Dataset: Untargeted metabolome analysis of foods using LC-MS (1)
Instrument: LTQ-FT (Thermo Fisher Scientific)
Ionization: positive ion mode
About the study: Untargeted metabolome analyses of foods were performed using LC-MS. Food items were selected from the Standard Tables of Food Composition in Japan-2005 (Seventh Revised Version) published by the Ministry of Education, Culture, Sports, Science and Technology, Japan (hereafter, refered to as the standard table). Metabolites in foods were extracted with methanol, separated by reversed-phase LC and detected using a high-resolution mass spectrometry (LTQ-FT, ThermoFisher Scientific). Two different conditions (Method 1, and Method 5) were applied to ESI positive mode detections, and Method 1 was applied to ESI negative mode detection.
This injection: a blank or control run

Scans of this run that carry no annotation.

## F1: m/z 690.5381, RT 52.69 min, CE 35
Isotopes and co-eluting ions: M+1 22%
253.949 / 1.00
474.838 / 0.19
580.033 / 0.12
647.767 / 0.28
672.288 / 0.95

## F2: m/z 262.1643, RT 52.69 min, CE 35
82.949 / 0.11
96.919 / 0.09
99.012 / 0.16
126.934 / 0.05
138.863 / 0.07
161.934 / 0.10
170.859 / 0.20
181.026 / 0.13
184.961 / 0.09
185.877 / 0.14
199.023 / 0.07
202.087 / 0.09
205.982 / 0.44
213.087 / 0.08
221.008 / 0.83
226.944 / 0.81
231.099 / 0.32
242.276 / 0.06
243.950 / 0.80
245.012 / 1.00
247.218 / 0.14

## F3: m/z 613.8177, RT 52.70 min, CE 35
218.845 / 0.21
349.213 / 0.14
380.118 / 0.27
381.144 / 0.10
461.269 / 0.46
463.287 / 0.21
523.383 / 0.36
551.538 / 0.25
555.289 / 0.13
576.815 / 0.36
591.526 / 1.00
595.247 / 0.62
596.500 / 0.65
600.911 / 0.43
608.969 / 0.44

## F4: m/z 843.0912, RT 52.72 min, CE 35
325.842 / 0.40
531.120 / 0.51
531.764 / 0.18
703.095 / 0.50
798.377 / 0.68
822.696 / 0.46
824.256 / 1.00
825.529 / 0.67

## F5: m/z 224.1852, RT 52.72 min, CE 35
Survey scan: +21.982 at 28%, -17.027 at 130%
182.867 / 0.90
207.047 / 1.00

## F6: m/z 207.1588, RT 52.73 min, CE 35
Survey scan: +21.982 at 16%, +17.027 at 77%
88.954 / 0.11
133.016 / 0.45
144.923 / 0.47
151.011 / 1.00
189.128 / 0.07

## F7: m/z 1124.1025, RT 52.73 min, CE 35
665.893 / 0.11
990.038 / 0.15
991.808 / 0.31
1005.576 / 0.64
1067.179 / 1.00
1105.925 / 0.43
1124.110 / 0.31

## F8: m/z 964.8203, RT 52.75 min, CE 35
548.240 / 0.13
664.595 / 0.43
743.430 / 0.47
748.266 / 0.12
846.142 / 0.40
902.694 / 1.00
928.446 / 0.56
937.579 / 0.83
945.676 / 0.14

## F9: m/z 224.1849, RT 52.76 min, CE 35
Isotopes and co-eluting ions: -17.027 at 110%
182.843 / 0.68
200.921 / 0.05
207.000 / 1.00

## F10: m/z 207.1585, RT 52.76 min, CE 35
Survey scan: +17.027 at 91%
88.895 / 0.12
133.040 / 0.43
145.005 / 0.37
150.967 / 1.00
188.990 / 0.07

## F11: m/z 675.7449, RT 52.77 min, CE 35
295.211 / 0.99
575.379 / 0.14
613.482 / 1.00
630.060 / 0.53
633.256 / 0.18
639.352 / 0.62
654.709 / 0.93
657.106 / 0.70
657.840 / 0.29

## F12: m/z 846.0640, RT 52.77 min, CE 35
639.120 / 0.45
725.233 / 0.25
763.925 / 0.62
792.151 / 0.12
806.615 / 1.00
822.010 / 0.82
824.419 / 0.21
837.493 / 0.30

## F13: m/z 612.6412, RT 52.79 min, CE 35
240.933 / 0.29
501.334 / 0.47
525.480 / 1.00
526.281 / 0.10
541.105 / 0.27
548.516 / 0.58
558.695 / 0.60
593.963 / 0.49
598.714 / 0.16

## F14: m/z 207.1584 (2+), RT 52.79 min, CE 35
89.016 / 0.11
132.884 / 0.46
144.922 / 0.51
151.090 / 1.00
189.011 / 0.10

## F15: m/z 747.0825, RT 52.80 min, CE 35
514.953 / 0.88
573.394 / 1.00
606.221 / 0.22
619.121 / 0.39
684.479 / 0.51

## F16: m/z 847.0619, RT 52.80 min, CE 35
413.363 / 0.12
703.123 / 0.07
745.506 / 0.24
772.181 / 0.11
810.130 / 0.09
819.823 / 0.16
829.112 / 1.00

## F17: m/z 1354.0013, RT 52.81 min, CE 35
717.883 / 0.24
785.854 / 1.00
1182.373 / 0.92

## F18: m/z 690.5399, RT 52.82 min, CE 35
270.013 / 0.23
522.671 / 0.15
528.769 / 0.11
558.882 / 0.79
570.990 / 0.14
584.464 / 0.18
606.334 / 0.50
633.700 / 0.21
644.214 / 0.34
646.320 / 0.12
668.759 / 1.00
676.564 / 0.39

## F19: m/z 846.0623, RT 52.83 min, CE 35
548.703 / 0.52
731.471 / 0.68
751.988 / 0.44
771.927 / 0.51
810.411 / 1.00
817.795 / 0.76
826.286 / 0.50

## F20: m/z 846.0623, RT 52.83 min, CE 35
519.562 / 0.45
587.516 / 0.88
705.236 / 0.33
713.461 / 0.47
810.325 / 1.00
829.776 / 0.56

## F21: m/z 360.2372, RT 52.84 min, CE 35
106.936 / 0.07
146.915 / 0.07
225.136 / 0.24
252.856 / 0.19
269.072 / 0.20
282.345 / 0.10
289.235 / 0.69
296.880 / 0.17
299.220 / 0.19
307.046 / 0.20
325.019 / 0.53
329.203 / 1.00
342.033 / 0.79
343.241 / 0.28

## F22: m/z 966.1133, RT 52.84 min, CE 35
506.500 / 0.69
563.224 / 0.55
857.468 / 0.64
859.275 / 0.22
929.723 / 1.00
947.655 / 0.12

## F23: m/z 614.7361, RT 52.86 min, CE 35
394.305 / 0.61
503.136 / 0.18
535.533 / 0.73
540.909 / 0.19
549.719 / 0.53
551.277 / 1.00
568.390 / 0.33
570.734 / 0.21
577.847 / 0.22
579.666 / 0.29
583.370 / 0.41
596.419 / 0.60
597.159 / 0.98
603.726 / 0.23
605.401 / 0.73

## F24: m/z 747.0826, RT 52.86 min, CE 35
572.759 / 1.00
624.983 / 0.52
703.241 / 0.32
709.219 / 0.37
728.651 / 0.77

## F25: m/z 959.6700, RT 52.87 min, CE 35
351.651 / 0.12
641.749 / 0.04
877.108 / 0.21
915.144 / 0.12
932.627 / 0.08
937.333 / 0.27
941.887 / 1.00

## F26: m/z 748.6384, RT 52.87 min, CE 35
297.321 / 0.42
377.351 / 0.42
555.120 / 1.00
583.262 / 0.38
597.925 / 0.37
614.037 / 0.51
652.034 / 0.23
702.808 / 0.37
713.040 / 0.70
731.003 / 0.13
731.807 / 0.21
733.060 / 0.31

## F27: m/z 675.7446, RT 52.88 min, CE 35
291.071 / 0.32
433.687 / 0.87
479.164 / 0.17
489.797 / 1.00
546.385 / 0.40
579.088 / 0.96
585.475 / 0.59
593.157 / 0.21
621.506 / 0.89

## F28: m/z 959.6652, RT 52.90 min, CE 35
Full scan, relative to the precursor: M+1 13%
259.855 / 0.29
714.817 / 0.87
729.087 / 0.58
743.408 / 0.84
923.081 / 1.00

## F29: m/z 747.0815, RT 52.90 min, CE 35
477.725 / 0.23
638.458 / 0.63
669.146 / 0.43
689.338 / 0.59
696.156 / 0.54
715.986 / 0.14
719.694 / 0.98
727.990 / 0.31
729.089 / 0.40
736.725 / 1.00

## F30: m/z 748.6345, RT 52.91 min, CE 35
645.631 / 0.20
729.460 / 0.12
730.264 / 0.10
731.058 / 1.00
736.062 / 0.59
740.623 / 0.15
